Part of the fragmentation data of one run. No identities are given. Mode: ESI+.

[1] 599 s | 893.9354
Mass = 88.114 89.117 116.144 117.149 548.463 576.503 577.532 578.519 579.533 580.526 592.486 593.512 594.513 594.532 602.512 605.550 619.534 620.536 858.761 876.738 876.766 876.820
rel. int. = 30 9 100 12 5 18 13 29 4 4 4 12 4 4 14 4 6 30 10 10 33 7

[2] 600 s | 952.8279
Mass = 74.099 74.104 100.109 575.516 634.592 892.645 952.822
rel. int. = 2 2 3 4 3 2 100

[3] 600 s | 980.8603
Mass = 102.129 980.857
rel. int. = 36 100

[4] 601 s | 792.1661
Mass = 494.429 495.442 517.438 518.437 519.446 521.460 545.445 547.470 548.504 549.487
rel. int. = 20 59 20 20 100 10 31 31 41 31

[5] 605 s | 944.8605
Mass = 88.114 89.117 116.145 944.851
rel. int. = 11 2 36 100

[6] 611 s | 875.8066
Mass = 573.487 574.491 575.495 576.503 577.509 578.513 579.524 580.528 599.501 600.505 601.510 602.515 603.525 604.528 840.740 858.751
rel. int. = 4 21 52 85 100 79 9 6 5 27 57 60 29 27 6 61

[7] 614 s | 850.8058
Mass = 549.486 550.489 551.492 552.505 553.508 575.501 576.505 577.509 578.520 579.523 603.530 604.535 605.538 833.747
rel. int. = 33 100 100 7 7 21 72 96 49 57 5 20 26 8

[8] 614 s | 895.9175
Mass = 88.115 89.118 116.144 262.249 262.263 263.255 548.468 549.477 549.491 577.505 579.540 580.541 587.507 600.490 601.517 613.618 860.732 878.701 878.793
rel. int. = 100 31 83 20 12 5 4 13 4 9 4 9 45 13 4 28 5 70 5

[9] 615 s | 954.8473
Mass = 74.100 100.113 578.515 604.526 894.654 937.763 954.840
rel. int. = 5 1 1 1 1 2 100

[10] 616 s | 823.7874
Mass = 523.471 524.474 549.486 550.489 551.502 552.505 577.518 578.520
rel. int. = 39 63 54 100 10 20 26 60

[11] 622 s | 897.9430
Mass = 339.290 551.500 551.526 552.493 552.511 575.500 576.501 576.518 577.516 598.488 599.507 600.474 600.500 600.521 601.519 602.520 603.525 623.502 624.501 874.783 880.729 880.766
rel. int. = 7 32 6 50 34 100 10 8 76 10 7 11 16 15 97 12 20 40 54 24 47 26

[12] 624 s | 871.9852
Mass = 550.497 572.467 573.483 574.480 574.504 575.496 576.494 576.513 589.485 589.533 598.493 599.480 600.514 601.516 603.519 854.714 854.741
rel. int. = 9 5 100 24 24 38 55 19 43 10 10 5 44 68 29 41 26

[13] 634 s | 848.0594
Mass = 548.475 549.468 550.488 550.511 551.507 573.500 574.485 574.496 575.495 576.505 579.521 602.520 830.729
rel. int. = 81 60 67 9 85 56 100 26 35 61 17 53 10

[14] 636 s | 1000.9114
Mass = 116.144 1000.918
rel. int. = 100 46

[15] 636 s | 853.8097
Mass = 551.495 552.501 553.508 554.510 577.518 578.520 579.524 580.526 607.552
rel. int. = 13 34 46 36 10 49 100 87 4

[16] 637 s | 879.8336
Mass = 577.515 578.519 579.524 580.527 603.529 604.535 605.539 606.542 862.783
rel. int. = 17 58 100 74 6 30 59 51 6

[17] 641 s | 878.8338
Mass = 576.504 577.514 578.520 579.523 580.535 581.539 603.531 604.536 605.539 861.776
rel. int. = 12 42 95 100 9 9 17 61 73 6

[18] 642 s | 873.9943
Mass = 263.237 573.488 574.494 575.505 576.506 577.515 578.516 589.518 591.532 593.548 599.497 600.504 601.519 602.517 603.532 605.542 617.548 838.748 855.776 856.745
rel. int. = 5 16 42 46 100 19 8 10 99 9 21 54 14 27 54 4 15 5 8 41

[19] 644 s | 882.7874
Mass = 565.522 577.521 578.515 579.523 580.529 581.534 582.542 583.542 597.488 599.500 606.552 607.552 608.558 609.563 625.513 865.785
rel. int. = 5 8 28 74 86 100 63 33 13 16 21 54 95 66 45 5

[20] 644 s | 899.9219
Mass = 551.546 576.506 577.530 578.516 591.521 599.498 600.503 601.517 602.520 603.534 604.534 615.522 617.552 619.560 625.503 626.534 628.540 864.734 882.760
rel. int. = 6 6 5 7 9 47 82 77 100 23 14 4 25 8 5 4 8 6 57

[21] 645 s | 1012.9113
Mass = 88.113 102.131 520.513 603.541 606.549 756.720 758.741 995.860
rel. int. = 12 71 18 13 40 29 100 55

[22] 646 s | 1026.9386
Mass = 88.114 116.146 139.126 883.756 1009.710 1026.932
rel. int. = 5 51 10 24 100 52

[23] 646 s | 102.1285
Mass = 58.068 60.048 60.085 72.084 74.099 102.130
rel. int. = 18 21 7 4 11 100

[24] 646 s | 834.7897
Mass = 535.468 535.507 537.523 547.480 549.477 561.520 563.537 575.485 575.510 577.509 589.552 817.698 817.762 834.781
rel. int. = 6 26 78 10 9 80 61 4 16 34 35 4 10 100

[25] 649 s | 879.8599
Mass = 577.517 578.520 579.533 580.535 605.548 606.552
rel. int. = 60 94 51 82 56 100

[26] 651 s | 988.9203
Mass = 88.114 102.129 988.920
rel. int. = 4 25 100

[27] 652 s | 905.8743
Mass = 575.502 576.506 577.518 578.522 603.533 604.536 605.548 606.551 607.567 608.568 631.565 632.568 888.807
rel. int. = 5 9 6 11 59 84 73 100 11 21 8 19 9

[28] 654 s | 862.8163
Mass = 563.535 565.552 575.501 577.515 589.552 591.567 603.532 845.790 862.813
rel. int. = 100 20 13 12 54 40 11 14 29

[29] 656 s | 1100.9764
Mass = 261.221 521.456 523.471 545.453 547.473 549.483 551.506 571.468 573.485 575.499 577.516 599.504 601.515 603.530 799.682 801.690 809.696 827.705 829.719 855.739 1083.946 1100.970
rel. int. = 2 2 4 7 6 9 3 5 8 12 10 6 4 4 2 8 1 31 6 8 1 100

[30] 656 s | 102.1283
Mass = 58.069 60.048 60.085 72.084 74.099 102.130
rel. int. = 20 25 11 4 15 100

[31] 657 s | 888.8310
Mass = 589.553 591.568 601.516 603.532 615.564 617.582 871.805 888.831
rel. int. = 100 88 23 10 6 7 20 81

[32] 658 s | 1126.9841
Mass = 545.449 547.470 549.483 571.472 573.489 575.498 577.515 597.479 599.505 601.517 603.536 809.700 827.709 829.721 835.708 837.722 853.723 855.740 881.759 1109.964 1126.987
rel. int. = 3 2 3 7 9 10 11 5 7 8 4 3 19 6 2 3 43 13 3 2 100

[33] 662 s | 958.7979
Mass = 263.238 573.487 575.503 601.516 603.533 629.549 631.564 633.580 657.579 659.594 661.609 685.610 687.627 941.849
rel. int. = 4 12 9 88 21 14 16 6 10 100 92 10 14 24

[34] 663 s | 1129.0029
Mass = 547.470 549.487 551.503 573.487 575.502 577.518 599.502 601.518 603.533 829.725 831.737 837.728 855.740 857.757 883.772 1111.981 1129.004
rel. int. = 5 11 5 22 38 23 18 29 8 17 3 4 70 13 5 5 100

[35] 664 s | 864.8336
Mass = 563.537 565.552 577.517 591.567 593.584 605.547 619.599 847.807 864.829
rel. int. = 14 92 28 100 8 4 6 14 29

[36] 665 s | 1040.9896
Mass = 264.264 502.497 504.513 522.523 530.527 538.528 540.532 756.715 758.736 760.748 776.753 778.771 784.754 786.761 804.774 1023.894 1040.978
rel. int. = 3 3 4 3 2 2 3 2 21 15 3 3 37 11 3 5 100

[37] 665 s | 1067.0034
Mass = 264.270 502.494 522.521 530.527 782.735 784.747 786.765 802.755 804.775 810.763 812.777 1066.999
rel. int. = 3 3 4 2 6 59 31 3 3 14 7 100

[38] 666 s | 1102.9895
Mass = 521.452 523.472 547.469 549.486 551.500 573.485 575.502 577.517 579.528 601.516 603.533 605.552 803.704 811.712 829.722 857.755 1085.969 1102.986
rel. int. = 3 5 14 11 10 21 9 29 1 6 4 2 2 2 30 4 2 100

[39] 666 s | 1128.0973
Mass = 88.115 551.504 571.454 571.472 573.498 574.493 575.503 576.498 577.499 577.517 578.521 599.497 603.541 604.537 606.542 826.686 827.711 828.753 854.732 856.752 1110.977 1128.088
rel. int. = 5 5 5 5 7 6 12 9 10 10 16 8 8 9 6 8 8 8 23 6 7 100

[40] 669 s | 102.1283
Mass = 58.069 60.049 60.086 72.084 74.100 102.130
rel. int. = 27 37 13 5 20 100

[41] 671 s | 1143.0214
Mass = 561.485 563.499 573.479 575.497 577.520 587.502 589.518 591.530 599.498 601.518 603.534 613.520 615.532 843.737 855.746 869.753 871.775 883.768 886.796 897.801 1126.010 1143.022
rel. int. = 2 3 3 8 10 10 7 7 2 12 8 5 4 10 6 32 3 4 2 2 3 100

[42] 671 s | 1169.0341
Mass = 575.503 577.511 587.497 589.520 591.535 599.500 601.517 603.531 613.518 615.533 617.547 851.756 869.751 871.763 881.758 883.743 883.774 895.762 897.777 1152.000 1169.032
rel. int. = 4 4 4 7 4 5 9 4 7 10 1 1 30 8 4 1 2 24 3 2 100

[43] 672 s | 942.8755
Mass = 573.482 591.561 593.592 599.505 601.521 603.526 633.578 635.596 643.599 645.615 647.629 669.618 671.627 925.855 942.874
rel. int. = 4 3 3 4 3 3 3 4 20 59 5 12 27 24 100

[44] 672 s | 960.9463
Mass = 575.501 577.518 603.531 605.548 631.565 633.580 659.595 661.609 663.627 687.626 689.642 943.865
rel. int. = 37 14 70 11 21 16 24 100 32 36 20 9

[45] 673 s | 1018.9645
Mass = 74.100 88.114 102.129 523.523 524.537 625.526 653.528 653.561 673.620 673.652 719.622 719.640 721.632 761.754 762.759 958.751 1001.845 1001.903 1018.963
rel. int. = 2 1 15 2 1 1 1 2 1 4 1 1 1 4 9 1 1 1 100

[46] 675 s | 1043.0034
Mass = 74.099 504.512 522.523 540.530 758.730 760.751 778.761 786.766 788.783 804.779 814.798 1042.990
rel. int. = 2 2 4 2 2 23 3 31 2 3 1 100

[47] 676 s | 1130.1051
Mass = 88.114 551.494 573.489 574.495 575.504 576.504 577.519 578.520 600.498 601.521 603.528 604.540 605.544 606.551 828.716 830.727 855.740 856.741 857.765 1112.807 1112.996 1130.110
rel. int. = 3 2 2 3 4 4 7 6 3 3 3 3 2 2 2 3 4 12 3 2 3 100

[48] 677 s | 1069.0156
Mass = 504.513 522.525 784.750 786.768 788.779 804.775 812.781 814.797 840.805 1069.011
rel. int. = 2 4 8 48 5 5 16 5 4 100

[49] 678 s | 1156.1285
Mass = 88.115 575.510 576.499 577.520 578.522 599.497 600.504 601.517 602.522 603.532 604.541 854.720 855.733 856.737 858.771 881.767 882.756 884.757 1095.865 1138.995 1139.025 1156.125
rel. int. = 4 3 3 6 6 3 3 4 5 3 4 2 1 8 2 2 10 2 2 2 2 100

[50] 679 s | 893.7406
Mass = 563.535 564.541 565.557 566.555 577.517 578.522 591.568 592.569 593.582 594.589 605.547 606.552 619.600 620.602 621.616 622.616 634.576 647.630 648.633 876.840
rel. int. = 7 14 4 7 7 11 21 37 57 100 9 18 40 81 10 17 4 11 21 30

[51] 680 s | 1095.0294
Mass = 236.236 262.251 264.271 558.568 584.558 586.587 612.606 754.702 782.736 810.766 810.802 812.780 814.798 830.784 832.801 838.794 840.812 866.829 868.831 868.861 896.858 1095.025
rel. int. = 2 3 3 3 2 2 2 7 7 7 2 35 22 2 3 22 32 9 4 2 2 100

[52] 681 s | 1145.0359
Mass = 551.502 561.489 563.503 565.517 575.502 577.518 579.535 587.498 589.515 591.532 601.516 603.532 605.551 615.533 843.738 845.754 853.761 857.749 871.769 1128.009 1145.032
rel. int. = 3 1 2 3 5 17 1 2 14 9 12 5 3 14 2 3 2 4 26 2 100

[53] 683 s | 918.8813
Mass = 549.484 575.498 589.549 591.568 603.529 619.600 621.616 645.615 647.631 673.647 675.665 901.850 918.874
rel. int. = 5 14 5 5 9 100 37 44 65 14 5 19 92

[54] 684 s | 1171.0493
Mass = 575.499 577.518 587.500 589.514 591.532 593.547 599.504 601.513 603.532 605.545 613.515 615.531 617.551 853.750 869.753 871.771 879.767 883.770 888.801 897.783 1154.013 1171.049
rel. int. = 2 10 2 6 5 1 1 11 12 4 2 18 4 2 6 17 1 5 1 18 2 100

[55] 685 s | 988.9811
Mass = 577.516 603.530 605.547 631.563 633.580 661.610 687.625 689.638 715.657 971.894
rel. int. = 11 65 21 10 5 12 22 100 12 8

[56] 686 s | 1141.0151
Mass = 559.480 561.522 563.546 575.499 577.516 587.547 589.545 601.519 603.533 839.776 840.753 841.730 841.767 841.812 842.761 843.754 867.707 867.744 869.766 869.849 1124.073 1141.021
rel. int. = 2 2 2 25 9 3 2 10 10 2 4 9 4 2 3 8 2 6 6 3 13 100

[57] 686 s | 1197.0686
Mass = 601.511 603.530 605.549 613.492 613.522 615.529 617.549 619.570 631.591 643.555 866.814 868.811 868.855 879.775 895.768 897.784 899.805 916.822 923.803 1179.999 1180.065 1197.064
rel. int. = 5 10 1 2 3 12 5 3 2 2 3 2 2 1 9 22 7 2 6 2 6 100

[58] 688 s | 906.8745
Mass = 577.518 579.528 603.531 604.537 605.546 606.550 607.559 633.591 635.629 647.626 661.643 889.838
rel. int. = 14 4 5 24 100 40 95 33 10 8 6 8

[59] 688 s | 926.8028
Mass = 289.258 339.291 575.496 577.510 577.542 578.520 599.503 601.514 603.524 603.546 605.531 605.547 625.502 625.528 627.528 629.548 631.553 653.548 891.759 909.787 926.810
rel. int. = 1 1 1 4 1 1 4 7 4 2 1 3 1 1 17 11 1 4 1 10 100

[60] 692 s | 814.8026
Mass = 229.183 236.235 263.259 264.266 336.334 364.349 517.426 519.450 519.461 558.560 571.474 586.590 597.491 599.497 599.530 614.619 797.672 814.795
rel. int. = 1 8 1 10 1 1 3 2 1 8 1 14 2 3 1 2 3 100

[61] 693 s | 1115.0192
Mass = 537.522 549.487 559.505 563.537 575.502 577.520 589.553 591.568 601.516 603.534 814.791 815.730 815.787 829.725 840.803 841.763 841.808 843.825 857.754 869.848 1098.051 1115.025
rel. int. = 4 3 4 10 19 12 5 11 12 5 3 3 12 5 4 16 18 10 20 6 32 100

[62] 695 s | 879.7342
Mass = 577.517 578.519 579.529 580.533 597.471 599.493 601.518 604.542 605.544 606.553 623.497 862.778 879.741
rel. int. = 10 21 16 20 1 1 1 2 13 20 2 1 100

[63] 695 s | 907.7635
Mass = 577.522 578.530 579.532 580.544 603.538 604.529 605.543 605.589 606.552 607.557 608.563 616.496 625.512 625.535 633.580 634.582 879.740 890.818 904.896 907.770
rel. int. = 2 2 1 1 1 2 8 1 11 6 7 1 2 1 2 2 1 1 1 100

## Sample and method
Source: Homo sapiens
Dose: 1 uM
Method: positive ion mode
Material: white adipose tissue
Time: 7 days
Title: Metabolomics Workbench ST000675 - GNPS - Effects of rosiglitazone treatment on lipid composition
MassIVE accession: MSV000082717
